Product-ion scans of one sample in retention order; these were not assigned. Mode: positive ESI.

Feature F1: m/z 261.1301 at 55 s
(261.130, 100.0%)
(167.024, 5.4%)
(149.012, 12.0%)
(131.002, 18.5%)
(107.085, 7.2%)

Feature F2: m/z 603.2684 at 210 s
(471.123, 4.3%)
(466.202, 5.1%)
(433.180, 8.0%)
(419.166, 3.6%)
(417.161, 3.6%)
(416.167, 30.2%)
(415.165, 95.9%)
(397.154, 3.6%)
(366.141, 3.0%)
(365.137, 8.2%)
(337.112, 7.8%)
(301.152, 4.3%)
(301.120, 6.5%)
(300.146, 5.2%)
(285.124, 10.5%)
(281.095, 7.3%)
(267.113, 3.5%)
(264.084, 12.8%)
(263.081, 100.0%)
(255.114, 3.9%)
(246.074, 5.0%)
(245.071, 45.4%)
(227.059, 26.8%)
(209.050, 3.4%)
(181.050, 9.9%)

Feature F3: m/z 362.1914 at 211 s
(362.190, 28.2%)
(263.084, 18.3%)
(245.065, 11.2%)
(233.072, 8.6%)
(189.048, 8.4%)
(177.114, 10.3%)
(163.076, 100.0%)
(145.018, 11.6%)
(133.085, 10.8%)
(131.000, 9.7%)
(105.034, 94.0%)
(89.059, 22.7%)

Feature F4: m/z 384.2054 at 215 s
(384.203, 100.0%)
(381.698, 27.0%)
(381.200, 26.0%)
(243.123, 30.8%)
(233.069, 43.5%)
(205.133, 55.5%)
(189.043, 26.6%)
(178.119, 29.2%)
(156.139, 25.0%)
(139.005, 25.3%)
(133.086, 29.2%)
(131.000, 28.2%)

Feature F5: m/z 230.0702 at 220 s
(216.027, 4.0%)
(215.023, 40.4%)
(202.013, 3.2%)
(197.012, 28.2%)
(184.005, 4.1%)
(180.005, 3.1%)
(179.001, 32.0%)
(165.994, 5.2%)
(160.991, 21.5%)
(150.064, 5.6%)
(149.060, 59.9%)
(147.984, 4.8%)
(145.018, 6.6%)
(106.037, 7.7%)
(105.034, 100.0%)
(95.049, 3.4%)
(77.039, 4.4%)

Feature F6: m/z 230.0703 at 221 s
(215.023, 20.6%)
(197.012, 17.2%)
(179.001, 16.4%)
(160.992, 15.2%)
(150.062, 7.9%)
(149.060, 59.1%)
(147.981, 4.3%)
(145.016, 4.7%)
(106.038, 5.6%)
(105.034, 100.0%)
(95.048, 3.1%)
(77.039, 6.6%)

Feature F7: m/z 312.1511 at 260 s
(181.083, 5.4%)
(150.063, 10.2%)
(149.060, 100.0%)
(123.082, 5.0%)
(109.067, 5.5%)
(105.071, 4.3%)
(105.034, 44.5%)
(93.070, 5.1%)

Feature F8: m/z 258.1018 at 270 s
(215.021, 13.6%)
(197.012, 8.7%)
(179.002, 14.1%)
(164.078, 5.2%)
(163.076, 21.4%)
(160.991, 15.7%)
(149.015, 4.2%)
(131.002, 3.3%)
(106.037, 8.5%)
(105.034, 100.0%)

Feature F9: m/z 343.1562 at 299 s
(164.082, 12.2%)
(163.077, 77.5%)
(157.019, 4.8%)
(153.022, 3.7%)
(149.061, 5.9%)
(149.013, 3.7%)
(123.081, 4.6%)
(106.038, 6.0%)
(105.034, 100.0%)

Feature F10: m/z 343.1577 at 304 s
(175.030, 5.7%)
(164.079, 11.2%)
(163.075, 76.6%)
(147.080, 5.8%)
(109.101, 6.5%)
(106.039, 6.3%)
(105.034, 100.0%)
(97.067, 4.9%)

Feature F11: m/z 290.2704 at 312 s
(290.271, 31.0%)
(288.257, 5.5%)
(243.251, 7.1%)
(242.248, 100.0%)
(175.029, 5.8%)
(157.019, 7.1%)
(131.005, 5.6%)
(88.078, 10.3%)

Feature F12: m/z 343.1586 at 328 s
(209.073, 4.0%)
(189.048, 3.8%)
(164.080, 5.5%)
(163.076, 70.1%)
(109.101, 3.8%)
(109.068, 5.7%)
(106.035, 5.6%)
(105.034, 100.0%)
(95.052, 3.8%)
(85.030, 29.1%)

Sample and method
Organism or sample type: Homo sapiens
MS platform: maXis
Study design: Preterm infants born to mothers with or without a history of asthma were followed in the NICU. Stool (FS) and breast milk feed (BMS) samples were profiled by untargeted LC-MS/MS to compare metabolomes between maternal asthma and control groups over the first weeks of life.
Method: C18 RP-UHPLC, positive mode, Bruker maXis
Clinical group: preterm infant
Material: infant stool
Data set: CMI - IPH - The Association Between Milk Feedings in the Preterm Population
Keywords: human, preterm infant, breastmilk, fecal, IPH
Repository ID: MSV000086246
